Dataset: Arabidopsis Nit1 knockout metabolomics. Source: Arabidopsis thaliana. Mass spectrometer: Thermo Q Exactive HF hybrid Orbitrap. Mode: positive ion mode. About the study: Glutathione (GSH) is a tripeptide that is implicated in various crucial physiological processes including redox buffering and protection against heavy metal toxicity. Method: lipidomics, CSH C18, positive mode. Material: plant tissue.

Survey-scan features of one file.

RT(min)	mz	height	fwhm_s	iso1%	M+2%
1.25	418.3531	4.8e6	3	25	4
1.25	390.3218	2.4e6	4	23	2
1.25	355.2847	2.2e6	4	22	-
1.25	411.2512	5.3e5	3	25	-
1.26	373.2952	1.8e6	4	19	-
1.32	1045.3282	3.2e6	5	73	-
1.32	1045.0775	2.8e6	4	100	-
1.32	502.3169	1.1e6	3	38	9
1.32	1044.8274	1.0e6	4	-	-
1.32	530.3485	1.0e6	3	37	8
1.32	485.2902	6.1e5	3	36	-
1.33	260.2377	6.1e5	2	20	-
1.38	797.4459	6.1e5	4	49	-
1.38	518.3226	5.7e5	3	22	-
1.39	149.0236	3.6e6	9	-	-
1.40	409.2742	1.6e6	4	30	-
1.40	522.3563	6.4e5	3	35	-
1.41	395.2774	3.6e6	3	24	3
1.41	418.3532	1.5e6	3	30	2
1.41	390.3219	1.4e6	3	24	5
1.41	454.2935	9.0e5	3	23	-
1.41	373.2954	6.2e5	3	24	-
1.41	355.2848	6.1e5	3	28	-
1.43	291.2322	7.5e5	3	22	-
1.46	332.3315	1.1e6	3	26	-
1.46	615.2459	7.6e5	4	48	24
1.48	305.2478	1.1e6	7	-	-
1.48	349.2529	6.8e5	3	-	-
1.48	278.2482	5.3e5	3	20	-
1.49	367.2636	2.8e6	3	26	4
1.51	228.2325	1.2e6	2	15	-
1.52	825.4773	1.2e6	3	53	13
1.52	820.5219	1.1e6	3	48	12
1.52	261.2427	7.1e5	2	15	-
1.52	619.4358	5.7e5	3	38	10
1.53	522.3563	6.5e5	4	29	-
1.54	801.4771	1.2e6	3	41	14
1.55	293.2478	1.8e6	2	23	-
1.56	510.3561	4.0e6	3	27	6
1.56	634.4530	5.9e5	3	36	8
1.57	676.4561	2.8e6	3	41	7
1.57	583.4155	2.3e6	6	50	12
1.57	590.4270	6.6e5	3	29	-
1.57	546.4008	6.6e5	3	29	6
1.57	326.2694	6.2e5	4	22	-
1.58	502.3744	5.9e5	4	37	-
1.59	242.2846	1.4e6	3	16	-
1.59	375.2511	1.3e6	3	23	-
1.59	370.2957	9.0e5	4	29	-
1.59	458.3483	7.1e5	3	29	-
1.59	414.3220	7.1e5	3	27	-
1.60	799.4616	9.2e5	4	51	-
1.60	299.2584	5.4e5	4	22	-
1.61	784.4774	6.9e5	3	49	13
1.62	702.4719	2.0e6	4	39	9
1.63	375.3221	7.4e5	3	26	-
1.64	671.2728	6.9e5	4	43	21
1.65	797.4461	8.8e5	5	-	-
1.65	256.3000	6.5e5	3	17	-
1.66	560.4318	1.4e6	3	41	8
1.66	427.2671	1.4e6	6	27	-
1.66	422.3117	9.1e5	6	26	-
1.66	450.3431	5.1e5	6	29	-
1.67	393.2792	4.7e6	3	29	4
1.67	375.2681	2.2e6	3	30	4
1.67	532.4004	1.8e6	3	39	8
1.67	497.3631	1.1e6	3	34	-
1.68	370.2956	5.2e6	3	23	3
1.68	149.0236	5.1e6	13	-	-
1.68	353.2690	2.8e6	2	22	-
1.68	391.2250	1.2e6	3	19	-
1.68	398.3270	9.1e5	3	28	-
1.68	443.2393	5.5e5	3	-	-
1.68	437.3419	5.1e5	3	35	-
1.69	163.1330	1.4e6	29	-	-
1.69	692.4510	5.4e5	3	41	-
1.71	660.4246	2.1e6	3	39	9
1.71	127.5894	5.2e5	3	-	-
1.71	127.5864	7.3e5	3	-	-
1.71	590.2969	7.0e5	3	30	33
1.71	829.4715	5.7e5	3	48	-
1.71	600.3262	5.5e5	3	33	-
1.73	149.0235	5.0e6	2	-	-
1.74	530.3486	7.9e5	3	41	-
1.74	485.2904	5.4e5	3	38	-
1.74	502.3171	4.8e5	3	35	-
1.75	174.1280	4.8e6	3	16	-
1.75	325.2352	6.2e5	3	23	-
1.75	324.2901	5.9e5	3	32	-
1.78	149.0236	4.7e6	2	-	-
1.79	786.4928	6.2e5	3	45	11
1.80	674.4404	5.2e5	8	48	8
1.84	401.2843	6.4e5	3	36	-
1.85	149.0235	4.6e6	5	-	-
1.86	512.4161	5.3e5	2	32	-
1.86	375.2687	5.1e5	3	35	-
1.86	812.5082	6.5e5	4	40	14
1.87	468.3899	5.7e5	2	31	-
1.88	424.3638	5.8e5	2	21	-
1.89	523.2465	1.4e6	3	32	9
1.89	529.3280	1.0e6	3	-	-
1.89	572.3957	8.8e5	3	54	20
1.89	337.2013	1.0e6	3	22	-
1.89	214.0994	7.9e5	6	-	-
1.89	435.2897	6.0e5	5	30	-
1.89	666.4356	4.9e5	3	40	-
1.91	280.2639	6.5e5	3	18	-
1.92	797.4459	1.2e6	4	52	-
1.92	792.4903	6.2e5	3	51	-
1.93	770.4617	6.5e5	3	42	-
1.95	149.0235	5.0e6	2	-	-
1.96	579.3665	1.3e6	3	41	8
1.96	602.4439	1.2e6	3	43	9
1.96	574.4111	1.2e6	3	40	9
1.96	307.2636	5.4e5	3	-	-
1.96	325.2741	1.5e6	4	19	-
1.96	370.3321	7.0e5	3	25	-
1.96	393.2793	5.9e5	5	32	-
1.99	485.2904	1.3e6	3	32	6
1.99	507.2724	1.3e6	3	37	6
1.99	285.2217	7.0e5	6	22	-
2.01	786.4930	8.9e5	3	45	12
2.03	439.3577	7.3e5	3	28	-
2.03	377.2667	1.4e6	2	23	-
2.03	617.4209	1.0e6	16	51	-
2.04	259.2060	2.5e6	3	21	1
2.04	599.4105	1.4e6	16	-	-
2.04	756.4448	4.9e5	3	53	-
2.05	797.4457	1.2e6	3	49	19
2.06	704.4874	3.1e6	5	42	9
2.07	502.3167	5.4e5	3	30	-
2.08	530.3483	1.2e6	3	32	6
2.08	485.2903	6.6e5	3	34	-
2.11	623.4079	3.3e6	7	46	12
2.11	524.3719	1.3e6	3	29	6
2.11	479.3526	6.7e5	3	35	-
2.11	537.3557	6.6e5	3	36	-
2.11	255.2321	6.1e5	3	-	-
2.12	339.3052	5.4e5	3	28	-
2.13	357.3156	6.2e5	3	28	-
2.13	646.4847	4.8e5	4	60	15
2.15	355.2847	1.2e6	3	25	-
2.16	662.4402	4.9e6	3	37	9
2.16	372.3112	2.8e6	3	22	-
2.16	684.4223	1.4e6	3	38	7
2.16	706.4041	6.4e5	3	33	-
2.16	263.2372	5.0e5	3	18	-
2.18	565.4048	3.0e6	4	42	10
2.18	163.1330	1.4e6	38	-	-
2.18	181.1225	1.3e6	4	14	-
2.19	600.4179	4.0e6	4	-	-
2.20	865.4487	6.1e5	4	51	35
2.20	507.2725	1.2e6	3	30	-
2.20	485.2904	1.0e6	3	35	3
2.20	801.4768	9.0e5	3	45	17
2.20	317.1793	6.8e5	3	19	-
2.20	530.3485	6.7e5	3	26	-
2.20	442.2782	6.0e5	2	-	-
2.21	720.4824	6.8e5	4	43	-
2.21	385.1667	5.0e5	4	19	-
2.25	526.4322	6.6e5	3	31	-
2.25	581.3997	6.5e5	3	47	-
2.26	797.4462	9.5e5	3	49	-
2.26	650.4403	5.0e5	6	40	-
2.27	482.4058	7.3e5	3	26	-
2.27	623.4079	2.8e6	4	45	10
2.27	214.1021	1.0e6	66	-	-
2.27	260.2377	8.2e5	2	19	-
2.27	646.4843	6.7e5	4	49	-
2.27	376.3062	5.1e5	2	23	-
2.29	565.4049	4.6e6	3	47	10
2.29	801.4771	1.7e6	3	47	15
2.29	438.3795	8.8e5	3	27	-
2.30	256.2638	2.8e6	3	18	-
2.30	181.1225	2.7e6	3	10	-
2.30	427.3035	9.0e5	3	20	-
2.30	394.3533	7.8e5	3	26	-
2.31	678.4355	7.3e5	3	34	12
2.31	387.2798	6.9e5	3	31	-
2.31	507.2722	6.7e5	3	33	-
2.32	814.5240	1.0e6	4	43	15
2.32	420.3324	5.7e5	2	24	-
2.34	702.4718	6.8e5	7	45	11
2.34	1064.0952	6.8e5	5	-	-
2.37	312.3628	1.0e6	3	26	-
2.37	563.2662	7.3e5	4	38	6
2.37	827.4923	5.4e5	2	47	-
2.38	799.4613	5.0e5	5	56	-
2.39	424.2639	1.4e6	3	35	-
2.39	681.3667	5.7e5	3	45	33
2.40	623.4079	5.3e6	3	47	11
2.40	181.1225	2.5e6	4	13	-
2.40	360.3476	1.1e6	3	20	-
2.40	283.2059	8.3e5	3	44	-
2.40	214.0994	6.4e5	6	-	-
2.40	315.2898	5.0e5	3	-	-
2.40	772.4770	1.5e6	3	49	11
2.40	794.4592	5.0e5	3	43	-
2.40	833.4229	4.9e5	5	40	29
2.41	141.0006	3.1e6	57	6	-
2.41	822.4908	7.3e5	3	50	16
2.43	801.4762	3.9e6	3	47	13
2.43	796.5219	6.8e5	3	49	18
2.43	825.4771	6.4e5	9	62	-
2.43	497.3633	5.9e5	3	31	-
2.44	415.3000	1.9e6	2	33	5
2.44	259.1477	5.4e5	28	-	-
2.44	433.3107	5.3e5	3	36	-
2.45	353.2668	7.8e5	3	25	-
2.46	330.3007	5.2e5	3	25	-
2.46	284.3315	1.6e6	4	26	-
2.46	313.2741	8.2e5	3	19	-
2.49	680.4874	3.7e6	3	40	9
2.49	794.5062	7.3e5	2	35	-
2.49	301.1413	2.7e6	9	-	-
2.49	799.4618	1.5e6	2	42	-
2.49	282.2796	5.7e5	2	22	-
2.49	1063.8453	5.6e5	7	107	-
2.50	654.3330	5.2e5	3	42	-
2.51	354.3371	1.4e6	3	23	-
2.51	758.4614	1.1e6	3	51	12
2.51	399.3951	5.9e5	3	27	-
2.51	376.3192	5.0e5	3	28	-
2.52	513.3584	7.9e5	3	33	-
2.53	565.4048	1.1e6	5	-	-
2.53	848.5063	6.8e5	4	42	16
2.55	302.1449	5.0e5	9	-	-
2.56	270.2796	5.0e5	3	20	-
2.56	415.2370	7.8e5	5	25	-
2.56	421.2544	7.2e5	5	21	-
2.56	483.2250	5.9e5	5	-	-
2.58	683.5445	2.2e6	3	40	12
2.58	239.2370	5.9e5	3	-	-
2.58	369.2407	5.3e5	3	24	61
2.59	313.2740	2.9e6	3	23	-
2.59	745.5151	9.3e5	3	43	14
2.59	481.3682	6.8e5	3	39	-
2.59	802.5239	6.7e5	4	40	-
2.59	735.4867	5.0e5	3	45	34
2.60	660.4221	2.8e6	3	36	8
2.60	593.2767	2.4e6	2	37	9
2.60	682.4038	7.4e5	4	42	-
2.60	140.0684	7.4e5	2	-	-
2.60	706.5027	5.2e5	4	46	-
2.60	768.4819	6.0e5	2	43	-
2.61	674.4640	2.0e6	3	41	11
2.62	679.4191	2.2e6	3	43	15
2.62	285.2216	7.8e5	4	28	-
2.63	600.4175	3.0e6	5	-	-
2.63	799.4615	1.5e6	3	47	-
2.63	150.3535	6.5e5	3	-	-
2.63	583.4153	5.2e6	7	49	11
2.63	801.4767	3.2e6	3	51	15
2.63	806.4587	1.5e6	3	47	20
2.63	828.4405	8.0e5	3	47	11
2.63	639.4043	5.3e5	13	46	24
2.65	796.5215	6.4e5	4	45	21
2.65	696.4819	5.1e5	3	48	-
2.68	778.5115	1.4e6	3	55	13
2.68	761.4834	5.1e5	3	32	-
2.69	783.4666	4.6e6	3	-	-
2.70	282.2219	6.8e5	3	22	-
2.71	301.1413	3.2e6	7	17	2
2.71	419.2774	6.5e5	2	32	-
2.71	496.4213	5.2e5	3	27	-
2.71	414.3220	5.1e5	2	25	-
2.74	214.0803	1.1e6	16	-	-
2.74	790.5244	6.0e5	3	53	60
2.76	654.4351	1.7e6	3	34	9
2.76	646.4847	9.4e5	4	47	13
2.76	825.4773	6.9e5	2	38	16
2.76	676.4174	5.9e5	3	36	-
2.77	623.4080	3.4e6	3	42	11
2.77	565.4048	1.1e6	4	50	-
2.77	181.1225	9.4e5	3	13	-
2.77	593.2766	5.4e5	2	44	-
2.77	387.1822	4.9e5	3	23	-
2.78	678.4716	8.9e5	3	42	11
2.78	973.5506	5.9e5	3	59	20
2.78	353.3054	5.5e5	3	27	16
2.79	799.4621	2.0e6	2	45	-
2.79	794.5048	7.6e5	2	49	21
2.80	783.4666	3.9e6	3	49	-
2.80	778.5116	1.2e6	3	48	18
2.82	599.4100	3.7e6	3	-	-
2.83	226.1804	4.7e6	3	13	-
2.83	408.3089	4.1e6	3	24	4
2.83	748.4769	3.3e6	3	42	10
2.83	270.2431	2.6e6	3	18	-
2.83	244.1911	1.1e6	2	12	-
2.83	770.4591	1.1e6	3	42	-
2.83	473.4322	8.1e5	3	-	-
2.83	227.2120	7.9e5	3	-	-
2.83	430.3644	7.3e5	3	31	-
2.83	208.1700	7.1e5	3	-	-
2.83	209.1541	6.1e5	3	-	-
2.86	567.4206	9.3e5	3	35	9
2.87	141.0006	3.2e6	14	-	-
2.87	374.3269	8.7e5	3	22	-
2.87	357.3005	6.7e5	3	20	-
2.87	776.5083	6.7e5	3	50	42
2.87	554.1770	5.0e5	2	39	-
2.87	150.3536	4.9e5	3	-	-
2.89	824.5484	9.5e5	6	58	16
2.89	636.4245	8.5e5	5	41	6
2.89	815.4929	7.6e5	2	-	-
2.89	131.1625	6.9e5	11	-	-
2.90	623.4079	1.9e6	6	43	10
2.90	163.1330	1.5e6	33	-	-
2.91	301.1413	2.6e6	21	20	-
2.91	646.4843	5.4e5	3	41	8
2.92	324.2173	4.4e6	31	18	-
2.92	1071.6399	6.3e5	2	61	-
2.93	780.5268	3.8e6	2	45	13
2.93	583.4370	3.6e6	3	42	9
2.93	801.4784	2.8e6	4	46	15
2.93	796.5209	2.0e6	4	48	14
2.93	745.4898	1.9e6	2	52	13
2.93	802.5239	1.5e6	2	50	14
2.93	808.5583	9.5e5	2	57	13
2.94	760.4768	8.3e5	3	-	-
2.94	757.4674	7.2e5	2	52	-
2.94	716.4873	7.2e5	3	43	-
2.95	734.4615	5.8e5	3	34	-
2.96	600.4160	4.2e6	2	-	-
2.96	794.5350	2.8e6	5	57	-
2.96	850.5216	2.3e6	2	46	14
2.96	150.3535	1.7e6	2	-	-
2.96	283.2633	1.6e6	2	22	-
2.96	599.4323	1.6e6	2	-	-
2.96	599.4096	1.5e6	2	-	-
2.96	581.4208	1.5e6	3	30	-
2.96	761.4839	1.4e6	4	38	-
2.96	806.5426	1.2e6	2	50	-
2.96	491.3523	1.1e6	2	-	-
2.96	150.3574	1.1e6	2	-	-
2.96	181.1224	1.1e6	3	9	-
2.96	300.1449	1.0e6	166	-	-
2.96	350.2546	8.0e5	81	-	-
2.96	743.4505	7.9e5	9	47	23
2.96	150.6043	7.0e5	2	-	-
2.96	211.1696	6.4e5	3	-	-
2.96	227.2119	6.2e5	2	-	-
2.96	430.3641	5.9e5	2	-	-
2.96	799.4370	5.7e5	2	48	-
2.97	431.3847	5.1e6	2	26	-
2.97	244.1910	4.5e6	2	11	-
2.97	226.1804	2.6e6	3	11	-
2.97	408.3089	2.4e6	2	21	-
2.97	270.2430	2.3e6	2	15	-
2.97	270.2795	8.6e5	2	16	-
2.97	473.4318	6.2e5	2	17	-
2.99	1154.0041	3.6e6	2	184	-
3.00	345.3004	4.6e6	2	21	3
3.00	362.3269	3.6e6	2	24	-
3.00	327.2897	1.1e6	2	15	-
3.00	711.5760	9.9e5	2	51	-
3.00	435.2701	8.8e5	3	27	-
3.01	975.5660	3.6e6	3	55	17
3.01	829.5081	3.4e6	3	48	16
3.01	801.4777	3.3e6	3	50	17
3.01	792.5188	2.5e6	2	44	-
3.01	796.5200	1.8e6	4	47	19
3.01	991.5617	1.5e6	3	56	23
3.01	986.6064	1.3e6	3	59	16
3.01	970.6108	1.2e6	4	64	17
3.01	611.4676	1.1e6	4	48	-
3.01	284.2951	9.3e5	2	18	-
3.01	555.3149	8.4e5	2	31	-
3.01	642.5157	6.7e5	2	-	-
3.01	429.2529	5.4e5	3	-	-
3.02	799.4628	1.2e6	2	43	-
3.02	550.3594	1.1e6	7	25	-
3.03	830.4570	1.3e6	2	57	18
3.03	838.5686	6.5e5	2	51	-
3.03	973.5509	1.7e6	4	60	-
3.03	736.4775	5.1e5	2	47	-
3.04	968.5963	9.0e5	4	51	-
3.04	554.4635	6.4e5	2	-	-
3.05	780.5266	3.4e6	3	49	14
3.05	583.4373	3.1e6	2	39	-
3.05	745.4899	1.2e6	2	56	20
3.05	214.0803	9.8e5	18	-	-
3.05	748.4759	6.1e5	2	34	-
3.06	778.5115	3.2e6	2	46	-
3.06	796.5520	9.3e5	2	53	-
3.06	599.4330	7.6e5	2	-	-
3.06	806.5438	6.4e5	3	48	-
3.06	510.4373	6.1e5	2	43	-
3.06	150.3536	6.1e5	2	-	-
3.06	918.6625	6.1e5	2	111	-
3.06	491.3527	5.0e5	2	35	-
3.07	600.4162	2.0e6	4	-	-
3.07	827.4928	1.3e6	4	58	-
3.07	181.1225	1.0e6	3	-	-
3.07	466.4109	7.6e5	2	26	-
3.07	467.2797	6.3e5	2	-	-
3.07	258.0979	5.1e5	38	-	-
3.08	1076.9012	3.4e6	3	181	-
3.08	1084.2305	6.2e5	3	147	-
